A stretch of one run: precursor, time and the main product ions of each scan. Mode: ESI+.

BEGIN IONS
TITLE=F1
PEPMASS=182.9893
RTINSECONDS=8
97.9743 100
113.9684 82
131.9782 49
118.9475 33
136.9575 26
115.9839 13
141.9635 11
159.9752 11
90.9539 8
116.9773 8
56.9503 5
55.9426 5
128.9459 5
72.9422 5
154.9652 4
END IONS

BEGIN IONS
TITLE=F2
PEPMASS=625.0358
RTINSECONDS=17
622.0294 100
623.0325 18
540.0063 11
477.9897 4
END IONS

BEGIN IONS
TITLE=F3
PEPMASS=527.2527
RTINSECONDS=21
191.0804 100
169.0991 20
147.1169 19
130.0907 10
192.0842 9
244.8756 8
417.1216 7
419.1194 6
333.0135 5
164.9324 5
359.1651 5
308.9927 5
306.9978 5
164.0336 4
84.0856 4
END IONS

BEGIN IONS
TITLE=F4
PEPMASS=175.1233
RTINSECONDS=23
70.0717 100
130.1021 30
116.0759 14
175.1233 6
71.0568 5
158.0987 5
END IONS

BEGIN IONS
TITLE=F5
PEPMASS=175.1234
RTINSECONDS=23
70.0717 100
130.1026 22
116.0767 11
71.0748 4
END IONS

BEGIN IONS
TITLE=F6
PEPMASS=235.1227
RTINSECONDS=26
110.0763 100
235.1234 57
162.1075 14
217.1121 9
82.0585 8
146.0645 7
154.0784 7
207.1291 7
83.0670 5
70.0720 4
END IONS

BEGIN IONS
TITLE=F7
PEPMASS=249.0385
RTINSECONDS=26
84.0501 100
110.0760 84
183.1165 40
118.0915 32
86.1023 30
178.1391 29
72.0867 25
102.0613 24
132.1065 17
84.0870 16
138.0968 15
223.1591 14
82.0579 12
85.0548 10
166.0632 10
191.0822 9
95.0668 7
148.0645 7
93.0502 7
83.0661 7
120.0727 6
70.0710 6
153.1062 5
94.0585 5
130.0535 5
END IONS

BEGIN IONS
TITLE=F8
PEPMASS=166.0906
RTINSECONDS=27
120.0857 100
103.0598 72
105.0503 12
93.0750 6
91.0596 5
95.0548 5
121.0890 4
END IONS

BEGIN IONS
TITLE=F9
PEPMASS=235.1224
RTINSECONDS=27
110.0764 100
235.1229 56
162.1066 14
146.0650 14
82.0582 10
207.1272 8
217.1124 7
83.0656 7
166.0659 5
70.0715 5
121.0439 5
154.0774 5
93.0507 4
END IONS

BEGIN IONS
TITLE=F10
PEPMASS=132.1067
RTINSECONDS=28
86.1024 100
84.0864 43
69.0758 12
87.1058 7
73.0706 5
END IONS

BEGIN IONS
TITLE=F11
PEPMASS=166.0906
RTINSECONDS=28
120.0858 100
103.0595 63
105.0501 11
91.0599 8
93.0751 5
95.0546 5
79.0604 4
END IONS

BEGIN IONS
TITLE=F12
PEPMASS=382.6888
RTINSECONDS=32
244.1695 100
167.0861 60
110.0773 49
147.1177 42
217.1368 41
195.0809 39
70.0717 39
129.1069 34
235.1222 23
84.0501 21
84.0876 21
187.1120 20
196.0637 19
185.0954 19
254.1124 18
191.0798 17
102.0601 16
178.0561 16
213.0929 15
266.1283 15
120.0859 15
264.1391 14
245.1303 14
130.0906 13
155.0956 13
136.0810 13
181.1029 13
207.1539 12
226.1596 12
148.0462 12
115.0444 11
284.0848 11
259.0760 11
245.1753 10
206.1111 10
251.1053 9
END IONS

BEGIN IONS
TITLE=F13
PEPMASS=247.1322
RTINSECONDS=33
84.0503 100
86.1028 70
183.1170 56
72.0876 37
110.0757 28
118.0920 27
84.0865 24
102.0603 23
181.0997 15
133.0657 13
138.0954 13
70.0729 9
87.0619 8
130.0562 7
88.0444 7
85.0540 7
191.0797 6
139.0578 5
87.1049 5
69.0773 5
229.1234 5
100.0838 4
148.0657 4
129.1077 4
END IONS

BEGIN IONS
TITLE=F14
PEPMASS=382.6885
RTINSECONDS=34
244.1693 100
167.0854 53
147.1178 43
110.0763 41
129.1081 38
195.0804 37
217.1378 37
196.0635 33
70.0714 31
84.0871 27
266.1299 24
178.0534 22
120.0849 22
102.0608 21
136.0798 20
264.1382 20
235.1207 20
254.1162 18
245.1709 18
191.0788 17
130.0907 17
259.1353 16
156.0833 16
187.1082 15
213.0918 14
185.0944 13
84.0507 12
207.1548 11
155.0990 11
165.0294 10
251.1029 10
115.0436 10
245.1313 9
181.1003 9
221.1075 8
286.1754 8
END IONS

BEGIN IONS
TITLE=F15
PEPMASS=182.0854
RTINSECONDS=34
91.0601 100
110.0766 96
136.0810 71
119.0537 67
123.0486 37
95.0546 35
107.0551 23
83.0665 19
105.0493 15
118.0701 8
111.0783 8
137.0841 7
93.0501 7
147.0474 6
92.0638 6
86.1027 5
109.0697 5
81.0509 4
77.0440 4
END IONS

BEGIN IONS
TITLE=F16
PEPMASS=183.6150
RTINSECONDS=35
110.0768 100
136.0798 32
91.0602 30
123.0483 25
119.0539 20
93.0503 19
95.0550 16
83.0664 13
86.1023 11
107.0541 7
105.0501 6
70.0715 5
92.0623 5
END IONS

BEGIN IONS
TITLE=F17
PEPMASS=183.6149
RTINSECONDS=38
110.0759 100
91.0603 49
119.0540 27
136.0802 27
83.0670 25
123.0493 24
95.0548 20
93.0507 16
107.0547 12
86.1028 9
105.0496 8
111.0810 6
92.0627 5
120.0584 5
116.0771 5
118.0701 4
147.0489 4
END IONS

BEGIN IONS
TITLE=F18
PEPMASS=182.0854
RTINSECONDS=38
91.0598 100
110.0766 99
136.0802 84
123.0494 74
119.0551 64
95.0548 36
83.0664 21
105.0496 18
107.0549 17
118.0709 13
93.0505 13
70.0719 9
77.0441 8
111.0773 6
116.0766 6
109.0685 5
120.0551 5
81.0513 4
137.0846 4
END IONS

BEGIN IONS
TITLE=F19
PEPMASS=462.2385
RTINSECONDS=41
244.1687 100
462.2400 35
191.0882 34
129.1073 30
147.1168 26
398.2426 23
159.1179 19
245.1723 18
176.0670 17
217.0837 16
421.2082 14
127.0921 13
187.1091 13
72.0872 13
138.0587 12
130.0899 12
235.1244 12
226.1602 11
155.0875 11
219.0790 11
245.0778 11
258.1096 10
338.1733 10
147.0822 9
201.1290 9
148.0639 9
84.0503 8
375.2403 8
84.0873 8
102.0616 8
110.0767 8
325.1900 8
130.0531 8
86.1027 7
217.1188 7
241.0826 7
END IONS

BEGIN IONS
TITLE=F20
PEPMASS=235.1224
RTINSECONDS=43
110.0764 100
235.1226 57
162.1070 14
146.0647 13
82.0583 8
217.1129 8
207.1281 7
166.0657 6
83.0668 6
93.0500 5
154.0780 5
121.0446 4
END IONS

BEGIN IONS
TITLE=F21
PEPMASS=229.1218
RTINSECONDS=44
84.0502 100
70.0719 44
84.0880 27
72.0884 18
183.1162 16
86.1021 16
125.0743 12
116.0765 11
129.1079 10
181.1027 9
110.0748 9
138.0910 8
127.0917 8
211.1482 7
169.1029 7
141.1091 6
156.0786 6
155.0806 6
139.0947 5
165.1060 5
112.0799 5
210.1355 5
98.0653 5
END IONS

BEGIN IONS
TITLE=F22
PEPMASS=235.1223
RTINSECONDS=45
110.0764 100
235.1227 54
146.0647 20
162.1073 14
82.0585 8
207.1277 7
217.1120 6
83.0661 6
154.0783 5
93.0502 5
121.0447 4
70.0718 4
166.0652 4
END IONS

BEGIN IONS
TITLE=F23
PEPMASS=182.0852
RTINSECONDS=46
91.0598 100
119.0541 65
136.0804 60
95.0545 46
123.0489 44
107.0544 16
105.0501 10
110.0759 9
147.0477 7
92.0636 7
118.0699 7
109.0697 6
103.0592 4
77.0452 4
END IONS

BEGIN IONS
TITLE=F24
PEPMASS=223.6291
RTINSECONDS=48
84.0869 100
70.0721 92
125.0760 65
147.1175 46
130.0913 46
209.1325 43
130.0711 42
129.1059 39
154.0786 30
104.0576 28
132.0489 22
127.0898 18
158.0631 17
181.1376 13
157.0820 13
120.0849 11
151.0897 11
84.0501 10
110.0765 10
116.0763 9
152.0773 9
141.1049 9
133.0513 8
131.0722 8
71.0764 7
112.0808 7
103.0585 6
61.0200 6
98.0651 6
85.0888 6
175.0921 5
179.1204 5
169.1024 5
END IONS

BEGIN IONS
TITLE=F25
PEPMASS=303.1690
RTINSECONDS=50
86.1021 100
143.1224 75
133.0647 26
201.1270 23
156.1082 13
173.1331 12
129.1074 12
87.0615 11
144.1272 7
110.0758 6
116.0393 6
171.1153 5
141.1071 5
84.0876 5
74.0306 5
87.1073 5
88.0468 5
130.0902 5
84.0498 5
130.0576 4
70.0705 4
136.0805 4
229.1252 4
END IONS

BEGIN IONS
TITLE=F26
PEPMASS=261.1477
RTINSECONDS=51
86.1024 100
130.0548 23
84.0505 20
148.0652 17
102.0597 8
69.0766 6
110.0758 6
84.0871 5
129.1077 4
END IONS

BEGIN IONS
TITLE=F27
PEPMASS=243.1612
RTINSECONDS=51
86.1025 100
70.0714 83
84.0505 78
130.0907 57
84.0867 54
181.1008 49
180.1180 39
147.1183 36
83.0669 32
129.1066 28
208.1096 28
166.0910 13
209.0933 13
131.1212 11
110.0766 10
152.1121 10
101.0759 8
87.1044 8
69.0763 8
116.0757 7
129.0703 7
131.0947 6
226.1238 5
102.0590 5
182.1060 5
169.1368 5
226.1602 5
95.0648 4
85.0910 4
141.1066 4
END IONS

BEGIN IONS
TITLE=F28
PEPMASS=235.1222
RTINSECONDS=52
146.0646 100
110.0766 65
235.1222 37
84.0870 21
129.1066 20
128.0543 13
70.0718 9
132.0496 8
84.0497 8
162.1081 7
130.0568 7
207.1278 6
82.0589 5
166.0648 5
158.0626 4
154.0804 4
END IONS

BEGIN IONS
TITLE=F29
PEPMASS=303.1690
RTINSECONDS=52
86.1026 100
143.1224 91
133.0654 43
201.1275 25
116.0390 11
87.0612 10
156.1056 10
129.1070 8
173.1331 7
88.0441 7
110.0759 7
144.1260 6
141.1075 6
84.0873 6
187.1128 4
END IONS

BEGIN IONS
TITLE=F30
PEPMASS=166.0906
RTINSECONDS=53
120.0857 100
103.0596 72
105.0503 12
91.0598 7
93.0757 7
95.0548 6
121.0893 6
79.0602 5
77.0450 4
END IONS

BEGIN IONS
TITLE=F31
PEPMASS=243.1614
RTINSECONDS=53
86.1023 100
70.0720 81
84.0866 55
84.0503 51
130.0912 50
181.1012 47
147.1175 42
180.1172 35
83.0665 33
208.1118 23
129.1072 21
152.1117 12
101.0765 10
209.0969 9
166.0905 9
226.1221 6
129.0714 5
69.0762 5
226.1616 5
209.1292 4
END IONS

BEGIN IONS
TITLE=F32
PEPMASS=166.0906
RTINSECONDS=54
120.0858 100
103.0595 73
105.0499 12
91.0598 7
93.0753 6
121.0888 5
95.0548 5
79.0606 5
77.0449 5
END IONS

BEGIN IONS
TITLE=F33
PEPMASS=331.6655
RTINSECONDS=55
244.1687 100
155.0856 97
120.0853 66
84.0507 56
129.1070 56
84.0869 55
166.0907 55
147.1172 55
309.1568 45
86.1017 44
130.0917 40
127.0918 38
102.0600 38
138.0595 37
70.0721 28
173.0965 25
187.1479 21
315.2032 20
325.1907 18
130.0560 17
141.1075 16
201.1278 16
330.1136 14
159.1164 14
183.0806 14
201.0912 14
191.0882 13
226.1597 12
228.1393 12
173.1330 12
125.0749 11
169.1005 11
156.0852 11
266.1168 11
215.1438 10
219.0854 10
END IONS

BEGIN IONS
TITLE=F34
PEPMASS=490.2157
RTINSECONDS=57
203.1067 100
229.1582 62
217.0865 59
182.0489 35
171.0805 32
189.0909 20
70.0718 18
86.1027 17
245.0805 17
133.0657 16
129.1070 14
229.1221 13
244.0969 12
244.1706 10
102.0607 10
199.0763 10
227.0714 9
204.1090 8
183.1179 8
263.0730 8
110.0759 7
84.0867 7
141.1067 7
274.1425 7
246.0472 7
244.1318 7
183.1543 7
231.1272 7
147.0818 6
129.0695 6
218.0891 6
341.1851 6
487.1476 6
201.1281 6
148.0646 5
120.0860 5
END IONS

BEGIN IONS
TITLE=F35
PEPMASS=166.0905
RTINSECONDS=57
120.0857 100
103.0595 76
105.0502 11
91.0599 8
93.0755 6
95.0548 5
121.0888 5
79.0605 5
77.0450 4
END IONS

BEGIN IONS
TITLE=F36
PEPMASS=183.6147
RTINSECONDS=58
110.0764 100
93.0505 16
83.0663 16
86.1024 7
END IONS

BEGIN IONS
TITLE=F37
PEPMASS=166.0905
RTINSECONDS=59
120.0858 100
103.0596 76
105.0499 11
91.0599 8
93.0755 7
121.0889 5
77.0449 5
95.0546 5
79.0605 4
104.0630 4
END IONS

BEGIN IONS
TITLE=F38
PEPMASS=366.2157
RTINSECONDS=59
110.0764 100
166.0655 62
234.1271 32
251.1538 31
235.1232 30
223.1593 22
178.1379 21
156.0815 12
253.1324 11
138.0704 8
86.1021 7
120.0857 7
190.1383 7
116.0752 5
111.0790 5
END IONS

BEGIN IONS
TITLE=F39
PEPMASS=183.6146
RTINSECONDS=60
110.0765 100
83.0660 18
93.0504 15
86.1022 8
91.0597 4
END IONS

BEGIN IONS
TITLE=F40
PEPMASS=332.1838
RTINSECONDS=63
86.1023 100
201.0911 75
215.1426 51
102.0603 28
84.0501 24
197.1320 24
155.0859 21
90.0612 15
187.1481 15
170.1214 9
110.0766 8
243.1380 7
70.0713 7
129.1073 6
202.0939 6
185.1684 5
87.1063 5
84.0876 5
129.0697 5
183.0814 5
183.1548 5
141.0700 4
157.1375 4
101.0758 4
152.1106 4
72.0869 4
216.1450 4
END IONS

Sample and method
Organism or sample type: Staphylococcus aureus
Instrument: maXis
Preparation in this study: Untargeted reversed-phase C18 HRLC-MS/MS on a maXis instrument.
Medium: RPMI
Method: RP-C18 untargeted LC-MS/MS, maXis
Dataset: UCSD U01 iARM Set01 COM01 RPMI Metabolomics Untargeted RP-C18
